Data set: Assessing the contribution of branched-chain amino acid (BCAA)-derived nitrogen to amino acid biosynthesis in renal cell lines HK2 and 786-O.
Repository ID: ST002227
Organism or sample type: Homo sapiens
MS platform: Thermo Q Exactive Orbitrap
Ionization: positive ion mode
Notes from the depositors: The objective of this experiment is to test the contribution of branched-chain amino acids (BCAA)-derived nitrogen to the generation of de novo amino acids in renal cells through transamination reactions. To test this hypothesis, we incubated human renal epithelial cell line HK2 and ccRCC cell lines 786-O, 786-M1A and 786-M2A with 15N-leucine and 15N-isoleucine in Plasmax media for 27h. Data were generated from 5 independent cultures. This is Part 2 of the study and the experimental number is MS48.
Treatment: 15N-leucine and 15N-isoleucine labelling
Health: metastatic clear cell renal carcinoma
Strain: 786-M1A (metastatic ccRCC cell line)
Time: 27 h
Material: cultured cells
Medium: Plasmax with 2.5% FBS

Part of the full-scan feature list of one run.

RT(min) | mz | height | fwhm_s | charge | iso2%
7.55 | 171.112 | 6.5e6 | 12 | - | -
7.55 | 261.120 | 1.3e6 | 108 | - | -
7.59 | 124.086 | 2.0e6 | 12 | - | -
7.61 | 111.066 | 1.8e6 | 28 | - | -
7.74 | 104.070 | 1.3e7 | 19 | 1 | -
7.74 | 111.116 | 1.2e6 | 68 | - | -
7.78 | 205.067 | 1.1e7 | 24 | 1 | 1
7.78 | 124.087 | 2.0e6 | 11 | - | -
7.80 | 198.088 | 2.0e6 | 24 | 1 | -
7.80 | 100.112 | 1.4e6 | 14 | - | -
7.86 | 83.060 | 2.1e6 | 74 | - | -
7.95 | 100.112 | 1.4e6 | 14 | - | -
7.95 | 84.044 | 1.2e6 | 20 | - | -
8.05 | 247.057 | 1.5e6 | 20 | 1 | -
8.12 | 124.087 | 2.0e6 | 17 | 1 | -
8.29 | 114.091 | 2.3e6 | 147 | - | -
8.29 | 100.112 | 1.5e6 | 13 | - | -
8.41 | 124.087 | 1.8e6 | 14 | - | -
8.44 | 128.953 | 1.2e6 | 55 | - | -
8.54 | 100.112 | 1.6e6 | 17 | - | -
8.63 | 104.070 | 8.3e6 | 15 | - | -
8.63 | 84.044 | 1.2e6 | 14 | - | -
8.65 | 116.070 | 3.3e6 | 23 | - | -
8.69 | 124.087 | 1.8e6 | 9 | - | -
8.71 | 100.112 | 1.5e6 | 5 | - | -
8.79 | 111.066 | 2.3e6 | 94 | - | -
8.79 | 262.128 | 2.0e6 | 19 | 1 | -
8.82 | 104.070 | 9.9e6 | 10 | - | -
8.84 | 216.066 | 2.1e6 | 37 | 1 | 6
8.86 | 120.065 | 2.9e7 | 19 | 1 | 1
8.86 | 234.076 | 2.2e7 | 33 | 1 | 5
8.86 | 102.055 | 4.4e6 | 18 | 1 | -
8.86 | 250.050 | 1.5e6 | 34 | 1 | 13
8.94 | 194.084 | 9.6e6 | 39 | 1 | 5
8.94 | 111.116 | 1.4e6 | 20 | - | -
8.96 | 212.094 | 6.5e7 | 37 | 1 | 5
8.96 | 104.070 | 1.1e7 | 4 | - | -
8.96 | 171.112 | 9.7e6 | 109 | - | -
8.96 | 190.107 | 5.2e6 | 117 | - | -
8.96 | 83.060 | 1.9e6 | 18 | - | -
8.96 | 100.112 | 1.7e6 | 15 | - | -
8.98 | 167.048 | 4.2e6 | 17 | 1 | 5
8.98 | 127.025 | 1.1e6 | 18 | - | -
9.00 | 126.021 | 5.2e7 | 17 | 1 | 5
9.02 | 251.036 | 2.1e6 | 14 | 1 | 12
9.02 | 349.116 | 2.1e6 | 28 | - | -
9.05 | 104.070 | 1.2e7 | 7 | - | -
9.05 | 148.003 | 2.1e6 | 20 | - | -
9.11 | 100.112 | 1.9e6 | 13 | - | -
9.11 | 106.086 | 1.5e6 | 20 | - | -
9.11 | 111.116 | 1.5e6 | 9 | - | -
9.11 | 84.044 | 1.1e6 | 17 | - | -
9.20 | 110.071 | 1.4e6 | 5 | - | -
9.22 | 132.065 | 2.0e7 | 9 | 1 | 1
9.22 | 90.055 | 4.6e6 | 5 | - | -
9.24 | 111.066 | 2.2e6 | 6 | - | -
9.26 | 141.113 | 1.5e6 | 138 | - | -
9.28 | 132.076 | 4.6e8 | 5 | - | -
9.30 | 100.112 | 2.2e6 | 15 | - | -
9.32 | 156.076 | 4.2e7 | 11 | 1 | 1
9.32 | 110.071 | 5.7e6 | 11 | 1 | -
9.32 | 178.058 | 1.6e6 | 13 | - | -
9.34 | 132.076 | 1.8e9 | 5 | - | -
9.37 | 90.055 | 2.7e7 | 16 | 1 | -
9.39 | 104.107 | 2.4e6 | 6 | - | -
9.39 | 91.052 | 2.3e6 | 19 | - | -
9.39 | 132.096 | 1.8e6 | 14 | - | -
9.41 | 343.163 | 3.9e6 | 26 | 1 | -
9.43 | 132.084 | 4.6e6 | 20 | - | -
9.43 | 132.066 | 3.1e6 | 20 | - | -
9.43 | 154.058 | 2.9e6 | 16 | - | -
9.43 | 136.047 | 1.6e6 | 14 | - | -
9.45 | 133.073 | 2.5e7 | 16 | 1 | -
9.45 | 263.145 | 1.9e7 | 12 | 1 | -
9.45 | 132.080 | 1.1e7 | 19 | - | -
9.45 | 285.127 | 1.7e6 | 12 | - | -
9.47 | 114.066 | 7.3e6 | 21 | - | -
9.49 | 132.076 | 2.3e9 | 17 | 1 | -
9.49 | 325.152 | 1.8e6 | 20 | - | -
9.53 | 132.081 | 1.7e7 | 23 | - | -
9.53 | 104.107 | 6.1e6 | 9 | - | -
9.53 | 411.160 | 3.8e6 | 15 | - | -
9.53 | 132.095 | 3.6e6 | 9 | - | -
9.53 | 542.229 | 2.8e6 | 11 | - | -
9.55 | 132.091 | 9.5e6 | 19 | - | -
9.55 | 132.061 | 8.1e6 | 16 | - | -
9.55 | 132.086 | 2.3e6 | 25 | - | -
9.55 | 258.087 | 1.4e6 | 21 | - | -
9.57 | 389.178 | 1.8e7 | 16 | 1 | 4
9.57 | 132.087 | 3.2e6 | 25 | - | -
9.57 | 258.225 | 1.1e6 | 7 | - | -
9.59 | 133.080 | 7.2e7 | 5 | - | -
9.59 | 104.107 | 7.7e6 | 4 | - | -
9.59 | 668.261 | 3.7e6 | 14 | 1 | -
9.59 | 124.087 | 2.2e6 | 156 | - | -
9.59 | 290.133 | 1.9e6 | 15 | - | -
9.59 | 124.998 | 1.4e6 | 12 | - | -
9.59 | 262.604 | 1.2e6 | 11 | - | -
9.62 | 284.105 | 5.2e6 | 20 | 1 | -
9.62 | 515.211 | 4.5e6 | 14 | 1 | -
